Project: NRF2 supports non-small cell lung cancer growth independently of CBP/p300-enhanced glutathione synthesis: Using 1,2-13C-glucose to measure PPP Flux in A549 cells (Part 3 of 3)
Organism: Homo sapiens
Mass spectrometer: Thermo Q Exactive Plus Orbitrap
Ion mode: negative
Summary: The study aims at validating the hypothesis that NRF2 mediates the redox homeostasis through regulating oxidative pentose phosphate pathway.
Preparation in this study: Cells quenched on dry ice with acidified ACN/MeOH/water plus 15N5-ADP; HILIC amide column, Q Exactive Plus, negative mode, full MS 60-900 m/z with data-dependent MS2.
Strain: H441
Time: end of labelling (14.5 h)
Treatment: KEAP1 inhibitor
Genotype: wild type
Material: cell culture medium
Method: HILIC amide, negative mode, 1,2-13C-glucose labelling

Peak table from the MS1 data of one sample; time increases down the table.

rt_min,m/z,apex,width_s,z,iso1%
4.31,125.899,2.2e5,1,-,-
4.31,147.962,7.5e4,2,-,-
4.31,208.072,7.3e4,2,-,-
4.32,83.024,8.5e5,8,-,-
4.32,148.969,1.5e5,2,-,-
4.32,157.970,1.4e5,1,-,-
4.32,119.946,1.3e5,2,-,-
4.32,171.957,1.0e5,1,-,-
4.32,82.002,1.9e5,1,-,-
4.32,269.212,8.2e4,5,-,-
4.33,249.102,1.0e5,3,-,-
4.33,129.975,5.6e5,1,-,-
4.33,300.010,2.2e5,6,-,-
4.33,193.921,1.0e5,2,-,-
4.34,103.955,1.5e5,2,-,-
4.34,95.980,1.2e5,1,-,-
4.34,112.039,1.1e5,4,-,-
4.34,122.021,2.8e5,5,-,-
4.34,149.944,2.1e5,4,-,-
4.34,130.930,1.6e5,3,-,-
4.34,206.004,1.6e5,4,-,-
4.34,117.055,1.5e5,6,-,-
4.34,295.085,1.5e5,3,-,-
4.35,345.015,4.4e5,3,-,-
4.35,307.998,2.1e5,2,-,-
4.35,109.985,1.6e5,4,-,-
4.35,537.017,1.4e6,2,1,16
4.35,181.009,1.4e6,3,-,-
4.35,381.009,1.3e6,5,-,-
4.35,129.055,5.0e5,171,-,-
4.35,82.002,3.2e5,2,-,-
4.35,492.990,3.1e5,3,-,-
4.35,61.227,2.8e5,2,-,-
4.35,627.019,2.3e5,2,-,-
4.35,701.023,2.3e5,1,-,-
4.35,320.997,2.1e5,4,-,-
4.35,137.026,2.1e5,3,-,-
4.35,574.993,2.0e5,2,-,-
4.35,142.995,1.9e5,5,-,-
4.35,142.075,1.7e5,2,-,-
4.35,739.000,1.6e5,3,-,-
4.35,155.031,1.5e5,4,-,-
4.35,403.000,1.4e5,3,-,-
4.35,103.039,1.3e5,6,-,-
4.35,76.256,1.2e5,2,-,-
4.35,463.012,1.0e6,3,1,13
4.35,265.075,9.6e5,3,-,-
4.35,715.039,7.4e5,2,-,-
4.35,619.020,5.4e5,2,-,-
4.35,263.012,4.9e5,3,-,-
4.35,327.057,4.6e5,3,-,-
4.35,545.016,4.4e5,3,-,-
4.35,509.021,3.4e5,2,-,-
4.35,358.995,3.3e5,2,-,-
4.35,225.994,2.6e5,2,-,-
4.35,440.998,2.0e5,2,-,-
4.35,365.032,1.9e5,2,-,-
4.35,422.149,1.9e5,2,-,-
4.35,410.987,1.8e5,3,-,-
4.35,122.024,8.6e4,4,-,-
4.36,267.090,8.9e5,3,-,-
4.36,249.025,6.1e5,3,-,-
4.36,127.995,3.6e5,2,-,-
4.36,427.019,3.2e5,3,-,-
4.36,197.092,2.5e5,3,-,-
4.36,390.001,2.4e5,2,-,-
4.36,656.996,2.4e5,2,-,-
4.36,346.260,1.9e5,4,-,-
4.36,197.048,1.9e5,4,-,-
4.36,116.971,1.6e5,3,-,-
4.36,142.244,1.1e5,5,-,-
4.36,215.014,8.3e5,3,-,-
4.36,154.993,5.2e5,3,-,-
4.36,82.002,3.6e5,1,-,-
4.36,294.982,3.5e5,3,-,-
4.36,276.992,3.3e5,2,-,-
4.36,217.011,3.3e5,4,-,-
4.36,180.037,2.9e5,3,-,-
4.36,180.041,2.9e5,3,-,-
4.36,283.028,2.2e5,6,-,-
4.36,351.112,2.2e5,3,-,-
4.36,181.034,1.8e5,3,-,-
4.37,129.975,5.7e5,2,-,-
4.37,120.015,4.7e5,3,-,-
4.37,382.013,2.1e5,2,-,-
4.37,165.022,2.0e5,4,-,-
4.37,103.955,1.6e5,2,-,-
4.37,147.946,4.8e5,8,-,-
4.37,149.944,2.4e5,1,-,-
4.37,135.019,1.3e5,3,-,-
4.37,191.921,1.0e5,4,-,-
4.38,69.008,1.3e5,29,-,-
4.38,225.186,8.0e4,3,-,-
4.38,238.994,8.0e4,2,-,-
4.38,83.024,7.7e5,12,-,-
4.38,171.957,1.4e5,1,-,-
4.38,85.003,1.1e5,2,-,-
4.38,97.039,8.7e4,11,-,-
4.39,112.984,3.5e5,15,-,-
4.39,410.049,9.8e4,2,-,-
